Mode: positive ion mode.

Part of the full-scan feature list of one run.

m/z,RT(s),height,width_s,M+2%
114.959,541,3.7e1,13,-
186.980,541,6.4e1,8,-
288.288,542,1.4e2,10,-
243.882,542,4.8e1,7,-
113.964,543,4.9e1,17,-
141.957,544,3.6e1,6,-
147.934,545,9.6e1,63,-
187.926,545,3.6e1,22,-
139.989,546,7.7e1,41,-
145.955,547,9.3e1,127,-
186.977,548,7.3e1,10,-
141.959,550,3.8e1,3,-
114.957,550,3.7e1,15,-
100.962,555,3.5e1,6,-
142.991,555,4.5e1,24,-
158.965,557,5.4e1,5,-
100.960,558,4.0e1,3,-
140.995,559,8.5e1,21,-
133.930,559,3.7e1,7,-
149.023,560,5.1e1,5,-
141.956,564,4.4e1,3,-
186.981,565,6.6e1,5,-
178.991,567,4.7e1,5,-
316.283,568,4.8e1,12,-
101.072,568,3.8e1,40,-
140.952,568,7.6e1,28,-
158.962,568,5.2e1,22,-
101.070,568,3.9e1,7,-
187.926,569,3.5e1,21,-
316.289,571,4.0e1,6,-
140.991,573,1.2e2,14,-
186.981,575,6.5e1,8,-
147.936,577,9.1e1,11,-
100.959,578,3.8e1,17,-
133.931,579,4.1e1,69,-
177.055,579,5.9e1,23,-
141.956,579,3.6e1,5,-
464.673,580,6.7e1,24,-
182.962,581,6.8e1,24,-
928.360,582,4.7e1,12,-
621.271,582,1.4e2,20,-
622.277,583,1.1e2,24,-
142.990,583,4.1e1,11,-
465.176,583,4.1e1,7,-
316.286,583,4.2e1,13,-
623.285,584,3.6e1,17,-
243.885,586,5.8e1,32,-
186.979,587,6.7e1,5,-
158.966,587,4.6e1,10,-
101.071,587,4.1e1,13,-
111.520,589,5.2e1,13,-
113.965,591,4.4e1,39,-
100.958,592,4.4e1,21,-
140.994,593,9.6e1,27,-
142.992,594,3.5e1,8,-
177.053,594,6.6e1,18,-
140.953,595,5.9e1,4,-
153.127,595,4.8e1,32,-
318.300,596,4.5e1,12,-
141.983,596,3.9e1,4,-
111.522,597,4.4e1,6,-
464.676,597,4.6e1,7,-
141.955,598,3.5e1,6,-
199.171,598,4.1e1,26,-
243.886,600,7.0e1,12,-
158.966,600,5.1e1,10,-
178.991,600,4.1e1,39,-
125.966,600,5.1e1,16,-
133.977,600,4.1e1,4,-
191.179,601,1.2e2,26,-
353.209,601,7.1e1,4,-
135.117,602,9.0e1,25,-
111.118,602,6.3e1,23,-
125.965,603,4.3e1,45,-
254.216,603,4.2e1,4,-
100.962,603,4.2e1,6,-
338.236,603,3.9e1,6,-
381.264,603,4.5e1,4,-
297.241,605,5.3e1,9,-
162.989,606,3.7e1,9,-
147.933,606,8.5e1,11,-
353.207,607,7.4e1,19,-
346.297,607,5.8e1,15,-
142.989,608,4.0e1,7,-
141.983,608,4.1e1,16,-
346.292,610,6.0e1,7,-
376.305,610,3.7e1,8,-
297.086,610,3.6e1,8,-
381.261,611,7.4e1,10,-
186.979,611,7.5e1,22,-
177.055,613,6.5e1,36,-
338.236,613,3.5e1,8,-
178.989,613,3.5e1,7,-
316.317,613,4.6e1,12,-
101.072,614,5.2e1,28,-
142.992,614,4.8e1,17,-
621.270,616,7.0e1,22,-
254.215,616,3.8e1,4,-
209.193,618,4.8e1,6,-
186.979,619,6.7e1,8,-
293.208,622,4.9e1,7,-
354.285,622,3.8e1,8,-
100.959,622,4.5e1,15,-
114.958,622,4.1e1,19,-
178.993,623,3.7e1,11,-
381.256,623,6.7e1,11,-
316.321,624,5.6e1,13,-
101.507,625,1.1e2,514,-
476.276,626,4.6e1,17,-
100.012,627,1.4e2,511,-
149.024,628,5.2e1,24,-
141.984,628,4.1e1,7,-
154.967,628,5.9e1,89,-
158.961,628,3.7e1,5,-
518.323,629,8.4e1,20,-
622.270,629,4.8e1,9,-
316.317,629,4.4e1,5,-
186.982,630,6.7e1,9,-
141.960,630,3.7e1,7,-
621.264,631,4.7e1,12,-
113.963,631,3.7e1,6,-
101.009,631,8.9e1,479,-
256.298,631,4.1e1,26,-
113.966,632,4.3e1,24,-
178.990,632,3.7e1,14,-
114.958,633,3.7e1,38,-
243.885,635,7.4e1,10,-
140.951,635,5.4e1,13,-
316.321,636,4.2e1,6,-
141.962,636,4.0e1,4,-
158.962,636,3.6e1,12,-
245.878,636,3.6e1,15,-
354.285,639,3.5e1,2,-
245.881,640,4.1e1,5,-
112.516,642,3.7e1,2,-
140.954,643,4.8e1,4,-
158.965,643,3.8e1,7,-
243.884,643,6.9e1,7,-
133.977,645,4.7e1,9,-
186.980,648,7.9e1,55,-
142.989,649,4.9e1,12,-
125.968,650,3.9e1,10,-
397.380,651,4.5e1,14,-
140.994,651,9.2e1,33,-
113.966,653,3.9e1,12,-
100.961,653,3.9e1,9,-
142.994,654,4.7e1,5,-
142.987,655,3.9e1,5,-
158.965,655,3.9e1,9,-
177.054,655,6.0e1,16,-
177.055,658,6.2e1,29,-
137.967,658,3.9e1,5,-
142.990,660,4.3e1,12,-
705.304,663,4.5e1,3,-
672.311,663,8.6e1,10,-
245.880,664,3.8e1,8,-
673.303,665,8.0e1,17,-
113.964,665,3.5e1,47,-
145.955,666,9.6e1,130,-
125.966,666,3.4e1,21,-
243.886,667,9.7e1,6,-
457.687,668,4.3e1,4,-
140.996,671,7.6e1,4,-
140.952,671,5.3e1,22,-
141.984,672,4.4e1,6,-
672.314,673,6.9e1,6,-
245.880,674,4.4e1,17,-
520.341,674,7.9e1,7,-
114.959,676,4.5e1,17,-
631.411,678,3.8e1,8,53
613.406,679,4.5e1,4,-
478.301,679,6.8e1,9,-
142.990,679,3.9e1,20,-
673.296,680,7.1e1,8,-
672.309,681,7.3e1,15,-
928.514,682,3.7e1,7,-
705.311,684,3.5e1,9,-
520.342,685,6.8e1,4,-
527.332,685,3.5e1,7,-
701.315,685,9.3e1,20,-
139.988,686,8.3e1,157,-
112.515,686,3.9e1,7,-
398.381,686,3.6e1,7,-
599.405,687,3.5e1,4,-
140.994,687,9.5e1,22,-
669.290,687,4.5e1,24,-
456.680,689,6.8e1,3,-
702.316,689,5.3e1,20,-
187.923,689,3.8e1,19,-
614.424,690,4.6e1,6,-
141.984,690,4.5e1,18,-
757.453,690,3.5e1,9,-
154.967,691,5.2e1,43,-
142.989,691,4.0e1,5,-
673.320,691,4.3e1,5,-
615.412,691,3.6e1,10,-
700.315,692,5.4e1,4,-
425.189,692,5.1e1,8,-
186.981,693,6.7e1,8,-
158.967,694,3.6e1,4,-
